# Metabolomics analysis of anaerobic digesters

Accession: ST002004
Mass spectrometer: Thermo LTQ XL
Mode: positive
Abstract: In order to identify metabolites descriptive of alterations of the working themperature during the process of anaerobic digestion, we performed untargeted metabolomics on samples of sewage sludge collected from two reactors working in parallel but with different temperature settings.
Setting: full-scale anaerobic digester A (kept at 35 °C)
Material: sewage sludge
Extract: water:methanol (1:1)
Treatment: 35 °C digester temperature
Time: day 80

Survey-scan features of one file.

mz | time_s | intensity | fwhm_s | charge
607.377 | 555 | 1.1e4 | 22 | -
523.302 | 556 | 1.4e4 | 35 | -
96.921 | 556 | 1.4e4 | 8 | -
621.894 | 556 | 1.3e4 | 23 | -
286.098 | 556 | 8.1e3 | 14 | -
203.139 | 557 | 5.3e4 | 11 | -
164.106 | 557 | 2.6e4 | 13 | -
335.110 | 557 | 2.2e4 | 8 | -
222.005 | 557 | 2.1e4 | 39 | -
319.136 | 557 | 1.8e4 | 15 | -
653.870 | 557 | 1.6e4 | 23 | -
632.357 | 557 | 1.5e4 | 13 | -
256.964 | 557 | 1.3e4 | 42 | -
664.334 | 557 | 1.3e4 | 13 | -
567.328 | 557 | 1.2e4 | 6 | -
247.166 | 557 | 1.1e4 | 15 | -
370.998 | 557 | 1.1e4 | 14 | -
325.072 | 558 | 3.0e4 | 26 | -
286.120 | 559 | 2.4e4 | 18 | -
643.405 | 559 | 1.9e4 | 5 | 2
223.107 | 559 | 9.3e3 | 4 | -
269.098 | 559 | 7.5e3 | 6 | -
123.091 | 560 | 2.3e5 | 12 | -
74.096 | 560 | 1.0e5 | 35 | -
105.042 | 560 | 1.2e4 | 7 | -
104.107 | 560 | 1.2e4 | 22 | -
384.082 | 562 | 1.8e4 | 31 | -
348.053 | 562 | 1.3e4 | 25 | -
60.044 | 563 | 3.3e5 | 5 | -
140.001 | 563 | 2.0e5 | 19 | -
165.109 | 563 | 7.2e4 | 20 | -
294.929 | 563 | 1.9e4 | 44 | -
164.116 | 563 | 1.6e4 | 4 | -
617.843 | 563 | 1.4e4 | 4 | -
164.101 | 563 | 1.1e4 | 23 | -
98.975 | 563 | 1.1e4 | 13 | -
151.096 | 563 | 9.6e3 | 16 | -
362.025 | 563 | 7.6e3 | 11 | -
136.940 | 564 | 2.3e5 | 21 | -
170.128 | 564 | 8.9e4 | 30 | 1
118.086 | 564 | 7.4e4 | 28 | 1
639.854 | 564 | 1.0e4 | 12 | -
158.985 | 564 | 1.0e4 | 28 | -
183.047 | 564 | 9.6e3 | 25 | -
665.920 | 564 | 8.4e3 | 22 | -
199.039 | 564 | 3.3e4 | 80 | -
204.016 | 564 | 1.6e4 | 34 | -
126.021 | 564 | 8.8e3 | 20 | -
192.141 | 565 | 8.1e4 | 56 | -
288.117 | 565 | 1.8e4 | 14 | -
150.058 | 565 | 1.8e4 | 16 | -
330.042 | 565 | 1.5e4 | 22 | -
262.981 | 565 | 1.5e4 | 44 | -
363.162 | 565 | 1.4e4 | 14 | -
359.229 | 565 | 1.0e4 | 26 | -
122.964 | 565 | 1.0e4 | 48 | -
243.287 | 565 | 8.5e3 | 18 | -
701.494 | 565 | 8.0e3 | 28 | -
193.141 | 565 | 7.9e3 | 12 | -
120.966 | 566 | 1.5e5 | 30 | -
196.952 | 566 | 9.5e4 | 51 | -
179.048 | 566 | 5.1e4 | 13 | -
59.061 | 566 | 4.4e4 | 13 | -
201.026 | 566 | 3.2e4 | 59 | -
326.066 | 566 | 2.8e4 | 22 | -
278.955 | 566 | 2.6e4 | 49 | -
260.044 | 566 | 2.1e4 | 25 | -
297.991 | 566 | 2.1e4 | 23 | -
379.136 | 566 | 1.9e4 | 14 | -
338.967 | 566 | 1.6e4 | 33 | -
643.408 | 566 | 1.3e4 | 5 | -
64.016 | 566 | 1.0e4 | 9 | -
246.145 | 566 | 8.1e3 | 9 | -
270.093 | 566 | 7.6e3 | 11 | -
199.180 | 567 | 9.2e3 | 25 | -
286.122 | 568 | 2.1e4 | 5 | -
207.159 | 568 | 1.0e4 | 39 | -
358.207 | 568 | 8.9e3 | 6 | -
138.938 | 569 | 2.0e4 | 49 | -
202.969 | 569 | 1.6e4 | 12 | -
200.018 | 569 | 7.6e3 | 11 | -
287.036 | 570 | 4.8e4 | 16 | -
240.999 | 570 | 2.1e4 | 39 | -
325.072 | 571 | 4.2e4 | 12 | -
124.095 | 571 | 7.8e3 | 11 | -
334.073 | 571 | 7.7e3 | 14 | -
165.109 | 572 | 9.1e4 | 9 | -
309.098 | 572 | 2.1e4 | 26 | -
675.885 | 572 | 1.3e4 | 5 | -
407.188 | 572 | 1.1e4 | 10 | -
146.094 | 572 | 9.8e3 | 5 | -
324.992 | 572 | 9.0e3 | 14 | -
114.892 | 572 | 9.0e3 | 34 | -
254.157 | 572 | 8.5e3 | 7 | -
286.108 | 572 | 4.0e4 | 12 | -
219.134 | 572 | 3.1e4 | 21 | -
665.419 | 572 | 2.2e4 | 9 | -
430.302 | 572 | 2.2e4 | 13 | -
304.063 | 572 | 1.7e4 | 16 | -
697.896 | 572 | 1.4e4 | 18 | -
423.162 | 572 | 1.3e4 | 14 | -
219.017 | 573 | 7.3e4 | 51 | -
105.042 | 573 | 2.0e4 | 16 | -
686.349 | 573 | 9.4e3 | 10 | -
354.941 | 574 | 1.2e4 | 34 | -
150.094 | 574 | 1.1e4 | 21 | -
65.019 | 574 | 8.2e3 | 22 | -
104.992 | 575 | 7.1e4 | 66 | -
117.113 | 575 | 2.1e4 | 12 | -
288.117 | 575 | 2.0e4 | 13 | -
237.090 | 575 | 1.0e4 | 20 | -
286.095 | 575 | 9.1e3 | 12 | -
286.106 | 576 | 2.5e4 | 15 | -
256.973 | 576 | 2.4e4 | 23 | -
223.074 | 576 | 1.4e4 | 28 | -
130.158 | 577 | 9.4e4 | 41 | -
220.074 | 577 | 9.3e3 | 11 | -
410.204 | 577 | 7.7e3 | 4 | -
136.940 | 578 | 2.1e5 | 20 | -
180.978 | 578 | 5.8e4 | 67 | -
326.066 | 578 | 4.3e4 | 24 | -
286.099 | 578 | 1.5e4 | 20 | -
364.284 | 578 | 1.5e4 | 12 | -
145.108 | 578 | 1.4e4 | 7 | -
398.002 | 578 | 1.2e4 | 47 | -
144.981 | 578 | 8.7e3 | 11 | -
480.279 | 578 | 8.2e3 | 14 | -
362.025 | 578 | 8.0e3 | 12 | -
60.044 | 579 | 3.6e5 | 14 | -
384.082 | 579 | 2.7e4 | 22 | -
316.985 | 579 | 1.8e4 | 51 | -
218.943 | 579 | 1.4e4 | 47 | -
687.433 | 579 | 1.1e4 | 5 | 2
81.987 | 580 | 4.2e4 | 34 | -
112.895 | 580 | 1.6e4 | 13 | -
183.047 | 580 | 1.4e4 | 19 | -
394.231 | 580 | 9.6e3 | 9 | -
467.188 | 580 | 9.5e3 | 21 | -
158.986 | 580 | 7.7e3 | 6 | -
136.940 | 581 | 1.9e5 | 7 | -
74.096 | 581 | 1.5e5 | 25 | -
165.109 | 581 | 1.2e5 | 8 | -
203.139 | 581 | 6.4e4 | 10 | -
242.284 | 581 | 4.1e4 | 39 | 1
268.096 | 581 | 3.3e4 | 23 | 1
286.105 | 581 | 3.0e4 | 9 | -
204.141 | 581 | 2.2e4 | 30 | -
164.104 | 581 | 1.7e4 | 12 | -
289.112 | 581 | 1.5e4 | 17 | -
96.921 | 581 | 9.2e3 | 11 | -
60.044 | 581 | 3.6e5 | 12 | -
123.091 | 581 | 2.1e5 | 22 | -
120.966 | 581 | 1.6e5 | 30 | -
59.061 | 581 | 2.8e4 | 12 | -
309.098 | 581 | 2.7e4 | 16 | -
146.093 | 581 | 1.2e4 | 8 | -
286.120 | 582 | 3.9e4 | 22 | -
391.284 | 582 | 8.9e3 | 16 | -
322.073 | 583 | 4.7e4 | 18 | -
184.045 | 583 | 9.8e3 | 4 | -
214.084 | 583 | 8.8e3 | 6 | -
237.979 | 583 | 8.2e3 | 13 | -
435.250 | 584 | 1.7e4 | 41 | -
256.939 | 584 | 8.6e3 | 19 | -
372.347 | 584 | 8.2e3 | 17 | -
166.106 | 585 | 9.1e4 | 13 | -
164.107 | 585 | 4.9e4 | 18 | -
81.987 | 585 | 4.1e4 | 15 | -
164.114 | 585 | 2.6e4 | 3 | -
333.061 | 585 | 2.4e4 | 13 | -
274.175 | 585 | 1.2e4 | 14 | -
305.047 | 586 | 8.2e4 | 19 | -
609.175 | 586 | 1.6e4 | 30 | -
511.215 | 586 | 9.2e3 | 5 | -
316.063 | 587 | 3.1e4 | 13 | -
370.014 | 587 | 3.1e4 | 16 | -
343.002 | 587 | 2.0e4 | 18 | -
117.113 | 587 | 1.6e4 | 10 | -
118.086 | 588 | 3.4e5 | 5 | -
332.058 | 588 | 2.5e5 | 16 | -
326.067 | 588 | 4.2e4 | 23 | -
79.991 | 588 | 1.2e4 | 4 | -
124.095 | 588 | 1.1e4 | 28 | -
709.947 | 588 | 8.7e3 | 12 | -
83.060 | 588 | 7.7e3 | 8 | -
349.084 | 589 | 2.9e4 | 17 | -
479.276 | 589 | 2.3e4 | 39 | -
310.091 | 589 | 2.0e4 | 14 | -
164.103 | 589 | 1.9e4 | 6 | -
334.053 | 589 | 1.8e4 | 17 | -
274.274 | 589 | 1.4e4 | 16 | -
741.922 | 589 | 1.1e4 | 10 | -
695.431 | 589 | 9.9e3 | 9 | -
163.133 | 589 | 8.2e3 | 8 | -
325.072 | 590 | 5.7e4 | 23 | -
354.040 | 590 | 2.1e4 | 13 | -
346.051 | 590 | 1.1e4 | 32 | -
114.091 | 590 | 1.1e4 | 21 | -
398.002 | 590 | 9.8e3 | 10 | -
105.042 | 591 | 1.9e4 | 13 | -
